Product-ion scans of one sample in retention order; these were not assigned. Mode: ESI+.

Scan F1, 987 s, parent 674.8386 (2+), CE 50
data = [(167.9403,19),(228.4066,100),(295.8477,20),(524.2653,19),(674.8409,44)]

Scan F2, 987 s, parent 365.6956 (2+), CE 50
data = [(84.0809,100),(90.3767,37),(121.4860,35),(129.1026,75),(228.4581,49),(398.0150,35)]

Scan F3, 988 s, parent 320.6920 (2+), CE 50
data = [(84.0809,99),(94.6346,27),(110.0711,75),(129.1024,26),(157.8443,39),(228.4171,100),(277.1574,28),(537.4208,25)]

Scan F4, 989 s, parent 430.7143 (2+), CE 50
data = [(102.6654,6),(157.0035,6),(166.7588,5),(182.7145,5),(197.1037,6),(228.4173,100),(271.4189,5),(271.9341,5),(280.9549,6),(325.1248,5),(329.1579,7),(364.3239,7),(451.5478,6),(591.7176,5),(691.7034,5),(695.5725,7)]

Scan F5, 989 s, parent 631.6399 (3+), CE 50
data = [(181.8392,6),(228.4083,100),(228.4403,22),(553.5344,6),(613.7911,6),(760.4134,7)]

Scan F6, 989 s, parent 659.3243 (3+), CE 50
data = [(228.3991,57),(228.4305,100),(508.2726,20),(788.2927,20),(832.8475,20),(911.4506,31),(911.9539,28)]

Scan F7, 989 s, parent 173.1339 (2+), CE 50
data = [(50.8391,18),(56.0495,24),(70.0650,100),(72.0806,18),(84.0807,95),(112.1576,19),(116.0696,21),(138.2201,17),(143.0604,17),(228.4014,69),(228.4331,66)]

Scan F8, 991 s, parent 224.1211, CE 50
data = [(84.0808,100),(110.0707,70),(114.9438,32),(136.0759,51)]

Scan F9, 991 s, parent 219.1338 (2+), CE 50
data = [(60.0443,75),(63.8267,17),(72.0805,18),(74.0599,100),(77.4221,16),(84.0808,59),(86.0965,74),(92.4448,17),(94.8463,17),(181.4759,17),(228.4212,37)]

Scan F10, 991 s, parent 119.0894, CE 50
data = [(56.0573,63),(73.0835,100),(89.0237,51),(99.9761,50)]

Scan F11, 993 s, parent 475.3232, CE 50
data = [(57.9382,16),(84.0806,100),(91.8870,17),(129.1026,29)]

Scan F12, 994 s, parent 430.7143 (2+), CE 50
data = [(94.5179,9),(104.0537,11),(104.2235,10),(152.5714,10),(228.3971,38),(228.4289,100),(240.2840,11),(315.7187,13),(553.1421,12),(753.1016,13)]

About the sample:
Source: Escherichia coli
Instrument: Thermo Orbitrap Exploris 240
Dose: 4x MIC
Material: culture supernatant
Time: 2 h
Strain: clinical isolate
This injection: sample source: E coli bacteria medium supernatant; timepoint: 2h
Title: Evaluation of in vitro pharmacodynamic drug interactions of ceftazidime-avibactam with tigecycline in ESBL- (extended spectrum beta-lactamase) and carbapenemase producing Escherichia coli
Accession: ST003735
